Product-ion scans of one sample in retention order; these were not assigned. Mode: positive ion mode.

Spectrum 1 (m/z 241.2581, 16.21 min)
168.0665 <999>
211.1187 <908>
132.9684 <878>
149.0962 <878>
157.0522 <848>
198.0766 <848>
220.7482 <848>
195.1146 <817>
103.0568 <787>
178.0827 <787>

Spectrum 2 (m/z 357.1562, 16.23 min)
355.1675 <999>
355.1430 <464>
142.9387 <415>
103.0748 <288>
327.0490 <288>
104.0772 <253>
212.0428 <246>
283.1789 <246>
178.0275 <239>
102.1002 <232>

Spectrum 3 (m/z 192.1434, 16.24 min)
133.0642 <999>
135.0452 <923>
105.0700 <767>
107.0527 <601>
105.0784 <431>
135.0625 <195>
192.1421 <195>
103.0534 <185>
108.9049 <170>
134.0571 <166>

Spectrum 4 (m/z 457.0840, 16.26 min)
389.0948 <999>
373.1280 <973>
357.1682 <662>
439.2163 <608>
357.1535 <594>
413.2765 <594>
151.0898 <567>
372.1324 <554>
89.0618 <500>
419.0860 <500>

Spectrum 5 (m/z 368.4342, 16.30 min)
89.0574 <999>
355.0710 <779>
129.0542 <739>
183.0917 <739>
288.1543 <639>
156.0485 <619>
89.0675 <600>
350.3073 <600>
134.0988 <579>
267.0772 <579>

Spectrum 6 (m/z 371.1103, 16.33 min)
369.4321 <999>
368.4298 <311>
369.4561 <276>
227.1286 <270>
369.1301 <259>
199.1164 <206>
369.1872 <206>
303.0207 <200>
305.0092 <200>
353.1668 <200>

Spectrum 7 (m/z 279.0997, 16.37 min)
149.0232 <999>
219.0583 <881>
201.0444 <294>
183.0336 <265>
167.0351 <173>
121.0404 <127>
202.0470 <123>
113.0140 <103>
191.0730 <84>
183.0501 <76>

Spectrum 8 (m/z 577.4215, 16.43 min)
175.1332 <999>
87.0439 <945>
577.4207 <679>
203.1286 <543>
279.1770 <445>
284.7189 <396>
284.7034 <375>
349.2594 <364>
117.0913 <358>
357.1509 <358>

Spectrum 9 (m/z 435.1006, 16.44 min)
98.9837 <999>
116.9957 <547>
193.0161 <447>
327.0514 <333>
239.1434 <247>
239.1552 <228>
127.0672 <190>
206.0448 <181>
117.0072 <171>
350.9379 <166>

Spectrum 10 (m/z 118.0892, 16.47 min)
118.0864 <999>
86.0967 <328>
86.1049 <182>
115.0532 <116>
113.9606 <101>
87.0364 <45>

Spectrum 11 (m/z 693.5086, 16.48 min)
87.0446 <999>
233.1764 <958>
395.2668 <902>
175.1368 <654>
313.7243 <620>
284.7014 <599>
285.2085 <599>
175.1320 <551>
251.2036 <448>
691.5067 <420>

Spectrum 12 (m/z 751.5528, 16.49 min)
87.0434 <999>
751.5427 <873>
115.0751 <523>
175.1356 <494>
81.0684 <362>
284.7074 <362>
358.1510 <310>
357.1573 <258>
297.1522 <247>
458.0937 <235>

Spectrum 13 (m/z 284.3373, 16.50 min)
269.1049 <999>
147.1159 <871>
212.1609 <846>
145.0898 <820>
123.0443 <794>
168.0526 <769>
282.2934 <769>
107.0846 <743>
151.9944 <718>
238.9399 <718>

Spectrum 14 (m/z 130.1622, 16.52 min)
121.9662 <999>
102.9480 <256>
91.0578 <248>

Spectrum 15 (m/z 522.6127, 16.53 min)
357.1473 <999>
507.4262 <546>
270.3152 <543>
298.3499 <357>
495.8290 <334>
496.8327 <291>
520.5869 <208>
399.7927 <182>
321.8129 <169>
520.4254 <159>

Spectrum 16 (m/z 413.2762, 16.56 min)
301.1417 <999>
357.1442 <508>
411.3336 <476>
189.0137 <255>
302.1515 <195>
373.1234 <118>
395.2662 <108>
411.3128 <105>
141.0924 <93>
270.8631 <90>

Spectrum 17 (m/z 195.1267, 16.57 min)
135.0444 <999>
107.0489 <853>
89.0567 <167>
91.0475 <116>
195.1231 <116>
188.9522 <92>
179.0912 <89>
193.1438 <86>
95.0520 <83>
105.0650 <83>

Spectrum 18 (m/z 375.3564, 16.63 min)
297.2432 <999>
108.0778 <564>
341.0667 <518>
373.1244 <472>
327.0316 <407>
167.0499 <324>
277.0887 <324>
136.0648 <314>
287.1304 <314>
118.1143 <305>

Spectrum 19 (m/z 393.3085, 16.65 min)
149.0237 <999>
167.0344 <182>
150.0263 <135>
183.2097 <52>
121.0287 <41>

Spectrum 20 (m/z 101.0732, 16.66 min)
75.4932 <999>
83.0012 <428>
85.7970 <428>

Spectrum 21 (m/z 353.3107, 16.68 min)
103.0767 <999>
107.0720 <202>
220.2117 <175>
319.3406 <175>
113.0733 <170>
111.0896 <154>
125.0785 <149>
135.1236 <149>
205.0901 <149>
137.1293 <143>

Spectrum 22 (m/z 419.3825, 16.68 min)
417.1072 <999>
385.0802 <755>
386.0893 <416>
313.0990 <327>
296.0896 <291>
403.0985 <274>
179.0482 <268>
387.0948 <262>
312.0432 <256>
101.0587 <220>

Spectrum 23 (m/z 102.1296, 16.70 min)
102.1289 <999>
100.0739 <469>
73.7424 <53>

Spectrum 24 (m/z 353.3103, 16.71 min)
103.0747 <999>
296.1213 <394>
107.0714 <346>
117.0883 <346>
163.1358 <346>
104.0803 <317>
195.1189 <307>
261.2205 <307>
331.9033 <307>
195.1723 <298>

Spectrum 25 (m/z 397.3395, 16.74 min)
298.2483 <999>
395.2991 <539>
158.9725 <315>
395.1688 <297>
395.3153 <291>
298.2341 <272>
204.0238 <212>
356.1486 <206>
379.1035 <206>
395.2388 <206>

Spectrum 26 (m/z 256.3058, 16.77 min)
153.0676 <999>
133.0841 <939>
254.1896 <859>
205.8823 <699>
176.9832 <619>
123.0460 <599>
159.1580 <579>
165.8018 <579>
90.9745 <539>
197.1212 <539>

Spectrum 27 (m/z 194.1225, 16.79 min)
135.0445 <999>
107.0490 <351>
133.0633 <292>
105.0708 <208>
106.0729 <125>
192.1396 <120>
134.0663 <118>
136.0473 <117>
89.0385 <101>
95.0499 <76>

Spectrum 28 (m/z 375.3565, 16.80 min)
297.2382 <999>
107.0701 <256>
335.1665 <135>
190.9126 <132>
161.0038 <106>
263.0347 <83>
155.0900 <77>
127.1448 <75>
330.0346 <75>
345.1064 <75>

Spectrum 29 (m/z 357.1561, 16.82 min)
107.9650 <999>
355.1663 <936>
327.0477 <895>
247.9176 <811>
145.0953 <750>
95.0834 <729>
132.0750 <729>
89.0574 <666>
194.1940 <666>
327.0712 <666>

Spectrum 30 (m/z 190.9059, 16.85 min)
133.0650 <999>
105.0697 <792>
89.0378 <114>
108.9035 <90>
79.0541 <85>
90.0450 <80>
134.0694 <60>
103.0519 <59>
174.0909 <51>
118.0406 <50>

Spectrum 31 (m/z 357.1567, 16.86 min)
357.1521 <999>
327.0504 <123>
355.1767 <118>
355.3061 <108>
112.0760 <87>
168.9707 <75>
279.2819 <75>
157.1040 <70>
178.9109 <70>
279.0977 <65>

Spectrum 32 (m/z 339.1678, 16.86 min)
142.9395 <999>
337.1491 <660>
337.1539 <495>
160.9455 <396>
93.0700 <347>
91.0548 <289>
218.0296 <281>
128.1064 <231>
160.9669 <231>
164.9120 <231>

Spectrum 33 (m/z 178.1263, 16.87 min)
91.0546 <999>
119.0494 <612>
95.0491 <145>
163.0400 <145>
91.0695 <137>
119.0578 <133>
121.0774 <117>
120.0839 <113>
135.0933 <113>
77.0426 <105>

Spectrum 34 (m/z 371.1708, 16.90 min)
369.4404 <999>
246.1044 <716>
197.1319 <682>
368.4258 <666>
148.9804 <582>
107.0672 <549>
129.0576 <549>
98.9173 <516>
119.0545 <516>
368.8667 <500>

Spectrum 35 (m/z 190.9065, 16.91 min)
105.0706 <999>
133.0657 <908>
103.0541 <255>
135.0450 <216>
107.0483 <176>
89.0372 <116>
90.0467 <112>
135.0580 <98>
134.0915 <80>
118.0386 <70>

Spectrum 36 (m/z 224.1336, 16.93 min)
165.0550 <999>
93.0696 <835>
121.0648 <702>
91.0543 <577>
148.9626 <174>
179.9792 <174>
116.9725 <157>
166.0584 <150>
161.9698 <142>
121.0809 <107>

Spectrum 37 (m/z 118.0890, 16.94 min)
118.0862 <999>
115.9651 <301>
105.0379 <186>
97.0516 <175>
92.9490 <161>
88.0440 <154>
76.9321 <113>
91.0537 <113>
95.0147 <90>
106.1394 <85>

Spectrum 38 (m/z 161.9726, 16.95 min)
148.9629 <999>
116.9729 <881>
150.9588 <851>
118.9675 <612>
84.9592 <399>
132.9669 <390>
120.9822 <374>
84.9634 <371>
102.9534 <319>
139.9857 <294>

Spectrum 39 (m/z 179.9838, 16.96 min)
96.9726 <999>
117.9445 <877>
148.9612 <728>
135.9555 <644>
140.9513 <554>
112.9684 <528>
116.9737 <496>
88.9324 <451>
130.9802 <445>
84.9642 <406>

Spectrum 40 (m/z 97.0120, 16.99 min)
90.9473 <999>
72.9394 <466>
89.9379 <413>
72.9467 <333>

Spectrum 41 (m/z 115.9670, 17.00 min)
108.9584 <999>
84.9405 <456>
90.9471 <420>
72.9409 <405>
94.9497 <369>
76.9321 <326>
103.0179 <253>
95.0132 <239>
100.0211 <217>
106.9342 <210>

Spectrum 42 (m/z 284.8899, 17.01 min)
226.8917 <999>
227.8885 <758>
233.8947 <758>
215.8939 <723>
243.8959 <655>
250.9213 <517>
249.9222 <508>
235.8777 <500>
280.8754 <491>
280.8892 <456>

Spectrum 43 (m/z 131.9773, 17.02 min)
131.9797 <999>
121.9658 <706>
129.9740 <662>
123.9647 <651>
115.9637 <619>
113.9663 <597>
72.9362 <554>
108.9589 <543>
125.9669 <358>
90.9468 <336>

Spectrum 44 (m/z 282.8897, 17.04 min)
259.8927 <999>
254.8908 <514>
249.9127 <500>
277.9059 <442>
226.8981 <434>
203.8867 <427>
224.8804 <427>
226.9250 <391>
220.8880 <376>
281.1021 <311>

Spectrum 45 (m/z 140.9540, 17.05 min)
140.9512 <999>
136.9540 <950>
118.9434 <410>
131.9767 <392>
119.9487 <317>
116.9724 <299>
119.9590 <281>
113.9632 <268>
131.9546 <214>
106.0228 <178>

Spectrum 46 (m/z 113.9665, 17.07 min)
90.9497 <999>
99.0078 <765>
72.9384 <636>
98.0089 <571>
107.0213 <519>
108.0181 <506>
108.0102 <441>
107.0118 <428>
106.9627 <363>
76.9338 <285>

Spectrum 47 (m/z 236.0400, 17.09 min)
176.9841 <999>
194.9977 <613>
136.9537 <449>
200.0047 <443>
219.0300 <358>
125.0023 <324>
132.9931 <318>
158.9771 <318>
120.9578 <284>
178.9998 <255>

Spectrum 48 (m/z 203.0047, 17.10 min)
148.9750 <999>
132.9769 <734>
150.9838 <632>
180.9783 <623>
131.9735 <563>
195.0016 <538>
113.9698 <521>
118.9443 <461>
162.9687 <461>
177.9919 <452>

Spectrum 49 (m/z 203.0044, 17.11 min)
159.9712 <999>
136.9529 <891>
131.9785 <738>
84.9587 <630>
149.9869 <415>
148.9772 <410>
152.9879 <410>
151.0005 <312>
177.9643 <277>
177.9764 <277>

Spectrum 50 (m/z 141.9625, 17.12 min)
118.9409 <999>
131.9757 <962>
136.9544 <669>
120.9595 <614>
113.9636 <596>
84.9583 <568>
112.0941 <532>
121.9678 <422>
131.9659 <422>
133.9694 <358>

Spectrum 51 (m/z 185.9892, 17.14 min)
132.9667 <999>
148.9599 <977>
150.9561 <841>
132.9765 <654>
159.9653 <654>
119.9767 <616>
113.9658 <548>
148.9756 <488>
116.9762 <458>
117.9779 <443>

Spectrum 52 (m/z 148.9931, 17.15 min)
123.9651 <999>
122.0304 <275>
116.9758 <210>
132.0785 <191>
118.9676 <154>
84.0435 <135>
97.9392 <126>
111.0509 <121>
121.0420 <117>
146.9637 <117>

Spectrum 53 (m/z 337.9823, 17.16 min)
226.8919 <999>
272.8539 <930>
254.8885 <879>
215.9007 <745>
274.8517 <462>
278.9171 <384>
253.8805 <361>
276.8796 <347>
268.9201 <301>
208.9008 <287>

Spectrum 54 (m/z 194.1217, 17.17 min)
135.0430 <999>
135.0511 <783>
107.0504 <542>
105.0677 <216>
140.9477 <185>
133.0673 <157>
136.0450 <150>
122.0377 <125>
192.1388 <119>
95.0476 <94>

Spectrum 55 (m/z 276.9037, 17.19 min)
176.9851 <999>
194.9958 <310>
203.0017 <252>
148.9907 <159>
236.0369 <154>
153.9558 <142>
176.9979 <134>
158.9751 <112>
177.0122 <87>
149.0233 <87>

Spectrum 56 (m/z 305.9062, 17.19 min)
253.8804 <999>
215.9003 <749>
226.8945 <672>
282.8832 <586>
254.8868 <401>
280.8921 <265>
180.8820 <219>
243.8829 <216>
208.8866 <205>
276.8969 <194>

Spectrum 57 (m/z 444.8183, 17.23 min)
354.8156 <999>
301.8068 <610>
381.7994 <610>
401.8075 <406>
338.8397 <364>
302.8170 <356>
403.8059 <356>
287.8283 <347>
271.9652 <322>
391.8285 <322>

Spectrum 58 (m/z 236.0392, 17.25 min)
176.9846 <999>
194.9966 <234>
148.9904 <223>
176.9990 <166>
135.9735 <150>
177.9878 <133>
177.9757 <82>
124.9988 <66>
153.9593 <66>
195.0149 <66>

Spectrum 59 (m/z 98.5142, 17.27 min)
72.9346 <999>
86.9765 <905>
96.9916 <603>
92.9460 <509>
90.9497 <490>

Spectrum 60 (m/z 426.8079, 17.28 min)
354.8119 <999>
336.7981 <599>
226.8946 <547>
254.8920 <487>
314.8207 <333>
381.7937 <333>
215.9047 <320>
403.8125 <295>
337.8141 <285>
330.8156 <282>
